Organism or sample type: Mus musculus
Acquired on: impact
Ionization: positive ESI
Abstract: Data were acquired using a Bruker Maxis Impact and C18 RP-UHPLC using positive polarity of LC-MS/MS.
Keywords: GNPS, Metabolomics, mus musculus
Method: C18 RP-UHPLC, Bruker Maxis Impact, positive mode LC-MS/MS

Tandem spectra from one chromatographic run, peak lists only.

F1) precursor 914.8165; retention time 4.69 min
m/z 226.113; height 465
m/z 227.097; height 725
m/z 326.163; height 538
m/z 340.151; height 516
m/z 453.235; height 675
m/z 455.252; height 493
m/z 475.211; height 966
m/z 583.308; height 1000
m/z 638.335; height 410
m/z 653.345; height 778

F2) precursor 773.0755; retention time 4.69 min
m/z 120.077; height 638
m/z 136.072; height 632
m/z 197.124; height 509
m/z 201.118; height 668
m/z 227.097; height 810
m/z 245.123; height 555
m/z 342.173; height 531
m/z 455.255; height 551
m/z 583.309; height 1000
m/z 638.336; height 645

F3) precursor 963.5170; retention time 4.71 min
m/z 136.072; height 781
m/z 169.129; height 652
m/z 197.123; height 636
m/z 227.097; height 674
m/z 231.164; height 727
m/z 475.212; height 682
m/z 583.309; height 1000
m/z 872.436; height 515
m/z 928.475; height 703
m/z 928.977; height 696

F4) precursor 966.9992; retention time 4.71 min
m/z 136.072; height 884
m/z 169.130; height 739
m/z 197.124; height 682
m/z 227.097; height 672
m/z 231.164; height 837
m/z 299.200; height 636
m/z 475.211; height 875
m/z 583.310; height 1000
m/z 928.475; height 635
m/z 928.976; height 745

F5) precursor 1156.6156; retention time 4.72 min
m/z 300.184; height 895
m/z 340.153; height 1000
m/z 453.234; height 599
m/z 475.210; height 974
m/z 583.309; height 804
m/z 828.443; height 765
m/z 828.945; height 741
m/z 896.824; height 888
m/z 897.157; height 642
m/z 1032.585; height 762

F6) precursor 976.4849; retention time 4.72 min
m/z 136.072; height 754
m/z 187.138; height 336
m/z 217.130; height 707
m/z 226.112; height 319
m/z 235.138; height 1000
m/z 245.122; height 558
m/z 263.132; height 468
m/z 340.154; height 576
m/z 475.213; height 314
m/z 710.017; height 315

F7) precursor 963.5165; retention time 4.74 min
m/z 136.072; height 1000
m/z 169.129; height 821
m/z 197.123; height 694
m/z 231.164; height 957
m/z 299.201; height 656
m/z 475.210; height 629
m/z 583.310; height 698
m/z 872.437; height 591
m/z 928.477; height 837
m/z 928.977; height 701

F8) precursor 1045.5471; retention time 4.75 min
m/z 187.140; height 1000
m/z 211.138; height 408
m/z 215.134; height 545
m/z 242.144; height 445
m/z 292.122; height 692
m/z 420.176; height 522
m/z 452.276; height 437
m/z 743.391; height 841
m/z 744.392; height 374
m/z 1045.549; height 903

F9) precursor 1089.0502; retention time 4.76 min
m/z 187.140; height 212
m/z 323.164; height 303
m/z 392.184; height 432
m/z 395.219; height 123
m/z 410.194; height 268
m/z 491.249; height 281
m/z 526.258; height 140
m/z 543.301; height 131
m/z 640.351; height 1000
m/z 641.355; height 355

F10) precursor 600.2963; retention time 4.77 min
m/z 120.078; height 1000
m/z 166.083; height 309
m/z 199.102; height 308
m/z 217.128; height 280
m/z 227.097; height 470
m/z 245.122; height 372
m/z 267.142; height 613
m/z 295.137; height 694
m/z 326.162; height 193
m/z 394.202; height 256

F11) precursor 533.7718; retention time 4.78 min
m/z 120.078; height 1000
m/z 180.097; height 541
m/z 199.103; height 162
m/z 217.127; height 385
m/z 219.144; height 323
m/z 227.097; height 345
m/z 245.123; height 249
m/z 247.138; height 215
m/z 326.164; height 126
m/z 465.242; height 178

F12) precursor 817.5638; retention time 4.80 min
m/z 159.113; height 48
m/z 161.129; height 28
m/z 337.245; height 110
m/z 338.249; height 29
m/z 355.255; height 1000
m/z 356.258; height 294
m/z 357.262; height 35
m/z 373.265; height 582
m/z 374.268; height 164
m/z 391.277; height 29

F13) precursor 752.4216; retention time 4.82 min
m/z 86.095; height 403
m/z 120.078; height 363
m/z 136.072; height 222
m/z 183.145; height 238
m/z 231.165; height 599
m/z 233.159; height 740
m/z 258.101; height 218
m/z 261.154; height 1000
m/z 292.122; height 266
m/z 374.235; height 469

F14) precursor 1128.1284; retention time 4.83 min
m/z 233.159; height 213
m/z 244.124; height 351
m/z 261.153; height 788
m/z 292.123; height 208
m/z 374.235; height 648
m/z 441.297; height 339
m/z 665.350; height 207
m/z 794.390; height 565
m/z 795.394; height 248
m/z 1128.131; height 1000

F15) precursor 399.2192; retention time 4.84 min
m/z 107.047; height 373
m/z 108.079; height 209
m/z 150.087; height 183
m/z 168.098; height 1000
m/z 169.101; height 101
m/z 214.117; height 312
m/z 274.138; height 760
m/z 275.144; height 96
m/z 275.168; height 128
m/z 293.179; height 145

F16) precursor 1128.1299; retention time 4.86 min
m/z 86.095; height 237
m/z 120.078; height 380
m/z 197.123; height 316
m/z 244.123; height 1000
m/z 245.124; height 354
m/z 261.155; height 268
m/z 374.235; height 350
m/z 392.186; height 281
m/z 583.311; height 247
m/z 1128.126; height 371

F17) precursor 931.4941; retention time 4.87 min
m/z 136.073; height 529
m/z 143.114; height 889
m/z 169.129; height 490
m/z 231.165; height 1000
m/z 233.122; height 752
m/z 261.116; height 529
m/z 649.309; height 928
m/z 649.808; height 698
m/z 722.839; height 621
m/z 779.380; height 588

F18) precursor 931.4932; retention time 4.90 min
m/z 136.073; height 517
m/z 143.114; height 689
m/z 171.109; height 448
m/z 197.124; height 495
m/z 231.165; height 1000
m/z 233.123; height 628
m/z 613.790; height 442
m/z 649.309; height 860
m/z 649.811; height 582
m/z 779.882; height 493

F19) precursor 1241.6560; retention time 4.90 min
m/z 441.297; height 1000
m/z 649.306; height 715
m/z 649.807; height 625
m/z 730.935; height 656
m/z 734.359; height 695
m/z 864.430; height 835
m/z 864.934; height 674
m/z 1131.550; height 629
m/z 1132.051; height 706
m/z 1151.672; height 736

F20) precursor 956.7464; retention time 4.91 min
m/z 227.097; height 676
m/z 249.121; height 339
m/z 326.165; height 535
m/z 340.154; height 702
m/z 365.207; height 331
m/z 455.255; height 381
m/z 475.210; height 902
m/z 583.310; height 1000
m/z 584.311; height 351
m/z 638.332; height 422

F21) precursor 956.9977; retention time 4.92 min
m/z 227.097; height 783
m/z 249.120; height 334
m/z 326.164; height 510
m/z 340.154; height 739
m/z 453.235; height 347
m/z 455.252; height 363
m/z 475.211; height 952
m/z 583.311; height 1000
m/z 584.314; height 357
m/z 638.335; height 411

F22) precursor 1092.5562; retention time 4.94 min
m/z 120.078; height 397
m/z 187.139; height 501
m/z 323.163; height 655
m/z 392.184; height 1000
m/z 410.193; height 625
m/z 491.250; height 695
m/z 640.351; height 722
m/z 641.353; height 317
m/z 654.367; height 735
m/z 655.363; height 360

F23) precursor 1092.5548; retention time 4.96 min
m/z 120.078; height 442
m/z 187.139; height 563
m/z 323.164; height 682
m/z 392.184; height 1000
m/z 395.222; height 328
m/z 410.194; height 628
m/z 491.250; height 655
m/z 640.351; height 566
m/z 654.368; height 670
m/z 655.356; height 577

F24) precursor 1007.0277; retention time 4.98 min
m/z 201.119; height 376
m/z 227.097; height 711
m/z 300.185; height 658
m/z 326.164; height 484
m/z 340.154; height 481
m/z 455.254; height 357
m/z 475.211; height 1000
m/z 583.311; height 926
m/z 584.313; height 374
m/z 638.338; height 367

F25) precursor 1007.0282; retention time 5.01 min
m/z 201.118; height 454
m/z 227.097; height 844
m/z 300.184; height 656
m/z 326.164; height 478
m/z 340.154; height 626
m/z 453.236; height 351
m/z 475.211; height 1000
m/z 583.311; height 972
m/z 584.315; height 349
m/z 638.335; height 488

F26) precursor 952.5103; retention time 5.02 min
m/z 86.094; height 155
m/z 120.078; height 632
m/z 129.099; height 122
m/z 187.139; height 1000
m/z 188.144; height 136
m/z 215.135; height 297
m/z 226.114; height 160
m/z 245.181; height 165
m/z 296.153; height 128
m/z 395.222; height 161

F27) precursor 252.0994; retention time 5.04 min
m/z 177.019; height 147
m/z 190.028; height 208
m/z 204.043; height 369
m/z 205.051; height 884
m/z 206.057; height 309
m/z 207.066; height 62
m/z 220.074; height 1000
m/z 221.080; height 702
m/z 222.053; height 406
m/z 237.075; height 157

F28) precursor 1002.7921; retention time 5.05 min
m/z 120.078; height 382
m/z 201.118; height 410
m/z 227.097; height 646
m/z 300.184; height 637
m/z 326.163; height 539
m/z 340.154; height 638
m/z 455.252; height 375
m/z 457.258; height 830
m/z 583.311; height 1000
m/z 638.333; height 433

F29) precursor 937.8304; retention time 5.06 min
m/z 136.072; height 658
m/z 169.130; height 826
m/z 183.145; height 815
m/z 197.124; height 570
m/z 211.138; height 833
m/z 219.073; height 577
m/z 339.195; height 1000
m/z 342.230; height 878
m/z 656.293; height 564
m/z 681.405; height 747

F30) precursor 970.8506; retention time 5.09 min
m/z 136.072; height 494
m/z 183.145; height 503
m/z 211.139; height 521
m/z 219.075; height 477
m/z 231.165; height 1000
m/z 339.195; height 843
m/z 344.119; height 453
m/z 441.297; height 561
m/z 656.292; height 592
m/z 916.440; height 466

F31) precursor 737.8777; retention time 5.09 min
m/z 86.095; height 285
m/z 136.073; height 421
m/z 171.072; height 778
m/z 183.144; height 569
m/z 211.139; height 269
m/z 219.075; height 1000
m/z 231.165; height 279
m/z 339.194; height 426
m/z 410.230; height 276
m/z 670.379; height 202

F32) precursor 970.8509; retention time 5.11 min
m/z 136.072; height 513
m/z 183.145; height 489
m/z 211.139; height 562
m/z 219.074; height 497
m/z 231.165; height 998
m/z 339.195; height 1000
m/z 344.119; height 493
m/z 410.231; height 494
m/z 441.297; height 565
m/z 656.292; height 602

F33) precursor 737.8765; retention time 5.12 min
m/z 70.065; height 248
m/z 86.096; height 431
m/z 136.072; height 399
m/z 171.073; height 979
m/z 183.145; height 543
m/z 211.139; height 255
m/z 219.075; height 1000
m/z 231.166; height 254
m/z 339.196; height 392
m/z 410.232; height 312

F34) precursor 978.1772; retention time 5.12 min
m/z 183.144; height 829
m/z 211.140; height 755
m/z 219.074; height 983
m/z 231.166; height 877
m/z 247.069; height 456
m/z 339.195; height 1000
m/z 344.121; height 559
m/z 441.296; height 467
m/z 896.156; height 683
m/z 896.488; height 603

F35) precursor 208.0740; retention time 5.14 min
m/z 137.027; height 48
m/z 152.015; height 33
m/z 165.020; height 877
m/z 165.992; height 41
m/z 166.024; height 30
m/z 167.015; height 30
m/z 178.028; height 475
m/z 192.042; height 170
m/z 193.051; height 202
m/z 208.074; height 1000

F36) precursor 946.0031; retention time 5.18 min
m/z 86.095; height 141
m/z 120.078; height 480
m/z 136.073; height 230
m/z 169.130; height 168
m/z 187.140; height 1000
m/z 215.134; height 311
m/z 231.165; height 187
m/z 278.145; height 170
m/z 296.153; height 167
m/z 395.219; height 146

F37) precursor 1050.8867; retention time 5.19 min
m/z 120.077; height 390
m/z 136.073; height 223
m/z 169.130; height 198
m/z 187.139; height 1000
m/z 211.138; height 133
m/z 215.133; height 268
m/z 231.165; height 168
m/z 292.124; height 129
m/z 395.222; height 184
m/z 730.937; height 156

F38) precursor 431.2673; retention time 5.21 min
m/z 149.129; height 90
m/z 215.175; height 106
m/z 373.268; height 403
m/z 374.267; height 170
m/z 383.218; height 92
m/z 401.228; height 161
m/z 411.215; height 102
m/z 419.237; height 260
m/z 429.221; height 186
m/z 431.267; height 1000

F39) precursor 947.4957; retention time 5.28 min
m/z 86.095; height 160
m/z 120.078; height 467
m/z 136.073; height 242
m/z 169.130; height 170
m/z 187.140; height 1000
m/z 215.134; height 264
m/z 226.114; height 140
m/z 231.165; height 183
m/z 278.145; height 166
m/z 296.154; height 160

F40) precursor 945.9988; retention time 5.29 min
m/z 120.078; height 544
m/z 136.073; height 214
m/z 169.130; height 164
m/z 183.144; height 144
m/z 187.140; height 1000
m/z 211.140; height 148
m/z 215.135; height 259
m/z 231.165; height 138
m/z 278.145; height 177
m/z 395.220; height 186

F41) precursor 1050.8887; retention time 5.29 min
m/z 120.078; height 433
m/z 136.072; height 251
m/z 169.130; height 183
m/z 187.140; height 1000
m/z 211.141; height 161
m/z 215.134; height 359
m/z 231.164; height 175
m/z 278.142; height 140
m/z 296.154; height 151
m/z 395.219; height 174

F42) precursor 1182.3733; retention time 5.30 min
m/z 120.077; height 446
m/z 187.140; height 1000
m/z 215.135; height 322
m/z 231.166; height 335
m/z 441.298; height 270
m/z 730.938; height 298
m/z 731.440; height 288
m/z 1014.180; height 280
m/z 1014.515; height 280
m/z 1151.673; height 396

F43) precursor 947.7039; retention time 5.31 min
m/z 86.095; height 193
m/z 120.078; height 559
m/z 136.072; height 219
m/z 169.130; height 224
m/z 187.140; height 1000
m/z 211.140; height 141
m/z 215.135; height 331
m/z 231.165; height 156
m/z 278.143; height 177
m/z 296.153; height 150

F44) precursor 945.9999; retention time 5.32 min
m/z 86.096; height 122
m/z 120.078; height 516
m/z 136.073; height 248
m/z 169.129; height 158
m/z 183.146; height 188
m/z 187.140; height 1000
m/z 215.134; height 217
m/z 231.166; height 122
m/z 292.122; height 136
m/z 395.221; height 162

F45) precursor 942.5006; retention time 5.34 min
m/z 86.096; height 190
m/z 120.078; height 614
m/z 136.072; height 272
m/z 169.130; height 226
m/z 183.145; height 178
m/z 187.140; height 1000
m/z 215.134; height 307
m/z 226.114; height 198
m/z 231.165; height 168
m/z 296.154; height 192

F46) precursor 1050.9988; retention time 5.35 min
m/z 120.078; height 508
m/z 136.073; height 290
m/z 169.130; height 168
m/z 187.140; height 1000
m/z 197.125; height 175
m/z 211.140; height 160
m/z 215.134; height 295
m/z 231.165; height 234
m/z 296.155; height 151
m/z 395.220; height 175

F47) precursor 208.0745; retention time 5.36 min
m/z 152.012; height 73
m/z 164.013; height 324
m/z 165.020; height 279
m/z 165.992; height 76
m/z 178.027; height 204
m/z 182.019; height 61
m/z 192.043; height 866
m/z 193.051; height 448
m/z 194.038; height 34
m/z 208.075; height 1000

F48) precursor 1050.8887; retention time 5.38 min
m/z 120.078; height 535
m/z 136.073; height 297
m/z 169.131; height 175
m/z 183.145; height 182
m/z 187.141; height 1000
m/z 197.123; height 188
m/z 215.135; height 455
m/z 231.165; height 224
m/z 421.160; height 157
m/z 441.296; height 164

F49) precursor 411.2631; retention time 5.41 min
m/z 254.114; height 51
m/z 286.139; height 326
m/z 287.137; height 59
m/z 337.202; height 49
m/z 395.287; height 44
m/z 409.244; height 75
m/z 411.264; height 1000

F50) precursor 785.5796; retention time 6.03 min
m/z 195.134; height 28
m/z 215.175; height 28
m/z 221.149; height 25
m/z 321.250; height 28
m/z 339.264; height 73
m/z 357.272; height 1000
m/z 358.275; height 226
m/z 359.278; height 31
m/z 393.254; height 129
m/z 394.255; height 30

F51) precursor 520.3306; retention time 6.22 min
m/z 95.085; height 64
m/z 123.113; height 43
m/z 184.070; height 1000
m/z 185.074; height 97
m/z 263.227; height 58
m/z 337.200; height 41
m/z 359.167; height 67
m/z 373.220; height 100

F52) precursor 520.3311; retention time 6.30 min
m/z 86.095; height 35
m/z 104.105; height 224
m/z 124.998; height 62
m/z 184.070; height 1000
m/z 185.073; height 54
m/z 258.108; height 27
m/z 351.174; height 20
m/z 502.320; height 43
m/z 503.321; height 21
m/z 520.333; height 254

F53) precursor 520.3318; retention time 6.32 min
m/z 86.094; height 77
m/z 104.105; height 231
m/z 124.998; height 61
m/z 184.071; height 1000
m/z 185.075; height 60
m/z 502.323; height 46
m/z 517.343; height 33
m/z 520.330; height 161

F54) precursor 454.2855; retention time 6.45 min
m/z 109.098; height 20
m/z 155.007; height 37
m/z 173.020; height 25
m/z 239.230; height 25
m/z 282.274; height 180
m/z 283.279; height 41
m/z 313.268; height 1000
m/z 314.271; height 249
m/z 315.279; height 26

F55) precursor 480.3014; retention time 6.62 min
m/z 95.085; height 25
m/z 121.099; height 33
m/z 155.007; height 45
m/z 216.062; height 27
m/z 265.247; height 37
m/z 308.290; height 213
m/z 309.293; height 46
m/z 339.284; height 1000
m/z 340.287; height 251
m/z 341.291; height 31

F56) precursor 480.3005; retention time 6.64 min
m/z 95.084; height 51
m/z 121.099; height 52
m/z 142.028; height 40
m/z 308.291; height 156
m/z 309.291; height 78
m/z 339.285; height 1000
m/z 340.290; height 298

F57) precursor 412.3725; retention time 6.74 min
m/z 102.091; height 148
m/z 123.114; height 41
m/z 223.083; height 41
m/z 255.228; height 729
m/z 256.229; height 151
m/z 272.255; height 167
m/z 312.285; height 1000
m/z 313.286; height 206
m/z 351.171; height 34
m/z 412.371; height 468

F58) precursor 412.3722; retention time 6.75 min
m/z 84.080; height 44
m/z 102.089; height 138
m/z 123.116; height 64
m/z 255.227; height 900
m/z 256.232; height 119
m/z 272.254; height 163
m/z 312.285; height 1000
m/z 313.288; height 215
m/z 337.198; height 86
m/z 412.372; height 520

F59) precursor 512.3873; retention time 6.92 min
m/z 102.090; height 93
m/z 123.113; height 178
m/z 255.229; height 322
m/z 256.229; height 68
m/z 272.255; height 74
m/z 312.286; height 1000
m/z 313.290; height 257
m/z 338.301; height 30
m/z 339.297; height 24
m/z 512.386; height 146

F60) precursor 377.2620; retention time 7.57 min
m/z 95.084; height 148
m/z 112.027; height 175
m/z 131.000; height 408
m/z 149.010; height 608
m/z 167.020; height 259
m/z 319.192; height 214
m/z 337.202; height 956
m/z 338.205; height 487
m/z 355.211; height 126
m/z 377.262; height 1000

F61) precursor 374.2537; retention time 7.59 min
m/z 112.027; height 118
m/z 131.001; height 309
m/z 149.010; height 449
m/z 167.021; height 187
m/z 223.047; height 116
m/z 263.234; height 95
m/z 319.190; height 143
m/z 337.201; height 1000
m/z 338.205; height 204
m/z 355.211; height 148

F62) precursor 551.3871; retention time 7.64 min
m/z 131.000; height 135
m/z 149.011; height 175
m/z 197.117; height 294
m/z 206.122; height 254
m/z 243.140; height 151
m/z 337.200; height 630
m/z 338.204; height 141
m/z 374.254; height 1000
m/z 374.755; height 535
m/z 375.255; height 114

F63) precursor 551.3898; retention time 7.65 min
m/z 149.010; height 238
m/z 197.118; height 343
m/z 206.122; height 332
m/z 243.140; height 176
m/z 319.191; height 171
m/z 337.201; height 842
m/z 338.204; height 186
m/z 374.254; height 1000
m/z 374.756; height 512
m/z 375.257; height 139

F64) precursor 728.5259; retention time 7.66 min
m/z 197.118; height 59
m/z 206.122; height 59
m/z 243.140; height 47
m/z 337.201; height 66
m/z 374.254; height 636
m/z 374.755; height 310
m/z 375.257; height 87
m/z 377.262; height 1000
m/z 378.266; height 150

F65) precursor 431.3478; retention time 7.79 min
m/z 151.073; height 1000
m/z 152.075; height 80
m/z 311.292; height 389
m/z 312.292; height 130
m/z 337.204; height 101

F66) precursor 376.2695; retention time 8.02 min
m/z 93.019; height 137
m/z 112.029; height 419
m/z 130.999; height 287
m/z 149.011; height 320
m/z 167.020; height 146
m/z 223.046; height 322
m/z 321.206; height 150
m/z 339.216; height 1000
m/z 340.220; height 224
m/z 357.227; height 500

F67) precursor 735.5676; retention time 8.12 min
m/z 244.148; height 21
m/z 376.270; height 180
m/z 376.772; height 85
m/z 377.271; height 24
m/z 379.278; height 1000
m/z 380.281; height 242
m/z 381.284; height 33

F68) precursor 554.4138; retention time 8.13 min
m/z 223.049; height 153
m/z 244.147; height 380
m/z 321.205; height 121
m/z 339.216; height 478
m/z 340.313; height 296
m/z 357.227; height 312
m/z 376.270; height 1000
m/z 376.771; height 481
m/z 377.274; height 125
m/z 413.252; height 134

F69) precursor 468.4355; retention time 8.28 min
m/z 102.090; height 132
m/z 311.291; height 657
m/z 312.295; height 146
m/z 328.317; height 116
m/z 329.319; height 52
m/z 368.349; height 1000
m/z 369.351; height 239
m/z 468.434; height 443

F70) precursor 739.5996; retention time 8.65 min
m/z 341.304; height 30
m/z 378.285; height 107
m/z 378.786; height 43
m/z 381.295; height 1000
m/z 382.298; height 253
m/z 383.302; height 60
m/z 736.481; height 28

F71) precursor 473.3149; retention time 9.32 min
m/z 249.067; height 375
m/z 250.069; height 49
m/z 284.814; height 45
m/z 305.128; height 708
m/z 306.134; height 117
m/z 361.189; height 1000
m/z 362.194; height 337
m/z 363.199; height 64
m/z 417.252; height 326
m/z 418.260; height 44

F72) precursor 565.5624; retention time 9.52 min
m/z 281.297; height 105
m/z 282.277; height 1000
m/z 283.282; height 284
m/z 299.304; height 249
m/z 309.326; height 117
m/z 310.309; height 919
m/z 311.312; height 201
m/z 327.333; height 203
m/z 328.342; height 49
m/z 565.563; height 48

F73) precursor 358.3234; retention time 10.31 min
m/z 161.099; height 50
m/z 203.141; height 80
m/z 205.159; height 54
m/z 217.157; height 63
m/z 218.164; height 40
m/z 219.173; height 1000
m/z 220.174; height 180
m/z 273.218; height 118
m/z 343.298; height 126
m/z 344.305; height 39

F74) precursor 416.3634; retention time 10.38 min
m/z 122.070; height 34
m/z 123.082; height 58
m/z 150.066; height 220
m/z 151.074; height 1000
m/z 152.079; height 190
m/z 164.081; height 39
m/z 177.090; height 59
m/z 191.105; height 212
m/z 192.108; height 28
m/z 416.362; height 301
